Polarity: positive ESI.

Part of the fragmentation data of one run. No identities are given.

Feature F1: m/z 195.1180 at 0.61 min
| m/z | rel. int. |
|---|---|
| 70.070 | 16 |
| 71.067 | 10 |
| 77.046 | 7 |
| 80.054 | 24 |
| 94.072 | 9 |
| 97.083 | 7 |
| 98.065 | 49 |
| 105.078 | 9 |
| 107.053 | 35 |
| 108.051 | 9 |
| 112.975 | 8 |
| 119.055 | 7 |
| 121.033 | 18 |
| 122.098 | 53 |
| 125.075 | 100 |
| 137.111 | 13 |
| 138.958 | 11 |
| 153.065 | 16 |
| 166.141 | 11 |
| 167.119 | 9 |
| 195.118 | 23 |

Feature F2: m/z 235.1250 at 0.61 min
| m/z | rel. int. |
|---|---|
| 68.056 | 3 |
| 70.067 | 10 |
| 81.048 | 20 |
| 82.055 | 10 |
| 83.063 | 22 |
| 93.049 | 22 |
| 94.052 | 3 |
| 94.071 | 3 |
| 95.065 | 9 |
| 110.075 | 100 |
| 111.048 | 5 |
| 111.078 | 4 |
| 121.041 | 4 |
| 121.083 | 3 |
| 125.076 | 3 |
| 137.076 | 2 |
| 149.073 | 3 |
| 154.074 | 9 |
| 162.106 | 7 |

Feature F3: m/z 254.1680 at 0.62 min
| m/z | rel. int. |
|---|---|
| 70.069 | 19 |
| 80.053 | 4 |
| 82.070 | 3 |
| 97.080 | 6 |
| 98.064 | 60 |
| 99.069 | 5 |
| 122.100 | 11 |
| 125.075 | 75 |
| 126.080 | 4 |
| 138.095 | 3 |
| 153.072 | 4 |
| 154.079 | 10 |
| 167.123 | 61 |
| 168.127 | 5 |
| 195.119 | 100 |
| 196.123 | 12 |

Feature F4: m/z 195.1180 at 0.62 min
| m/z | rel. int. |
|---|---|
| 67.055 | 6 |
| 70.067 | 33 |
| 71.959 | 6 |
| 77.043 | 6 |
| 78.037 | 6 |
| 80.054 | 6 |
| 91.058 | 100 |
| 92.062 | 13 |
| 96.084 | 17 |
| 97.079 | 13 |
| 98.068 | 45 |
| 98.088 | 10 |
| 100.006 | 6 |
| 100.080 | 6 |
| 107.079 | 31 |
| 109.063 | 6 |
| 110.078 | 8 |
| 121.083 | 18 |
| 125.078 | 14 |
| 125.102 | 8 |
| 126.069 | 7 |
| 127.053 | 6 |
| 137.057 | 7 |
| 137.078 | 13 |
| 166.080 | 6 |
| 167.118 | 11 |
| 195.121 | 6 |

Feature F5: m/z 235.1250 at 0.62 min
| m/z | rel. int. |
|---|---|
| 70.069 | 10 |
| 81.049 | 10 |
| 82.056 | 15 |
| 83.064 | 21 |
| 93.049 | 29 |
| 94.052 | 2 |
| 95.066 | 3 |
| 110.075 | 100 |
| 111.078 | 4 |
| 121.045 | 2 |
| 125.076 | 4 |
| 162.108 | 7 |
| 235.124 | 3 |

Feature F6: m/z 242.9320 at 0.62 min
| m/z | rel. int. |
|---|---|
| 71.092 | 7 |
| 86.098 | 4 |
| 90.979 | 5 |
| 91.058 | 100 |
| 92.059 | 4 |
| 94.067 | 10 |
| 101.118 | 5 |
| 110.063 | 5 |
| 113.037 | 5 |
| 113.108 | 20 |
| 114.119 | 5 |
| 114.136 | 4 |
| 115.056 | 6 |
| 116.069 | 4 |
| 124.045 | 5 |
| 124.093 | 11 |
| 142.092 | 6 |
| 148.036 | 6 |
| 152.109 | 4 |
| 165.065 | 24 |
| 166.086 | 5 |
| 167.087 | 4 |
| 179.984 | 4 |
| 184.112 | 4 |
| 197.180 | 16 |
| 225.114 | 5 |

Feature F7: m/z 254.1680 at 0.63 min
| m/z | rel. int. |
|---|---|
| 98.064 | 23 |
| 122.101 | 10 |
| 125.075 | 65 |
| 153.070 | 3 |
| 154.076 | 9 |
| 167.123 | 62 |
| 168.127 | 7 |
| 194.130 | 3 |
| 195.119 | 100 |
| 196.121 | 12 |

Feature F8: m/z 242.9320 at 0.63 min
| m/z | rel. int. |
|---|---|
| 65.036 | 7 |
| 65.044 | 4 |
| 88.077 | 13 |
| 90.981 | 4 |
| 91.058 | 100 |
| 92.059 | 9 |
| 94.065 | 4 |
| 95.060 | 12 |
| 95.963 | 6 |
| 100.072 | 5 |
| 100.116 | 13 |
| 105.072 | 4 |
| 112.081 | 8 |
| 113.110 | 5 |
| 128.071 | 5 |
| 139.055 | 9 |
| 160.115 | 5 |
| 172.119 | 4 |
| 174.097 | 7 |
| 176.075 | 4 |
| 195.098 | 4 |
| 196.082 | 4 |
| 196.102 | 4 |
| 214.014 | 4 |
| 225.175 | 5 |

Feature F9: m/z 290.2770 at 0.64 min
| m/z | rel. int. |
|---|---|
| 74.062 | 6 |
| 85.103 | 3 |
| 87.000 | 2 |
| 88.080 | 100 |
| 92.061 | 3 |
| 103.062 | 3 |
| 118.090 | 23 |
| 119.100 | 2 |
| 228.237 | 5 |
| 242.255 | 66 |
| 243.254 | 7 |
| 272.270 | 5 |

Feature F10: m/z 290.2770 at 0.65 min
| m/z | rel. int. |
|---|---|
| 74.065 | 4 |
| 84.045 | 2 |
| 88.080 | 100 |
| 89.085 | 2 |
| 118.092 | 13 |
| 183.151 | 4 |
| 242.257 | 60 |
| 243.257 | 15 |
| 243.285 | 3 |

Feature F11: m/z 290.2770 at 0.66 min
| m/z | rel. int. |
|---|---|
| 118.091 | 15 |
| 122.085 | 3 |
| 160.132 | 2 |
| 242.255 | 100 |
| 243.257 | 17 |
| 253.788 | 3 |
| 256.272 | 3 |
| 272.264 | 5 |

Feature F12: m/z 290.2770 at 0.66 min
| m/z | rel. int. |
|---|---|
| 71.091 | 2 |
| 74.065 | 3 |
| 88.079 | 100 |
| 94.062 | 2 |
| 118.089 | 14 |
| 141.997 | 3 |
| 242.254 | 78 |
| 243.257 | 10 |
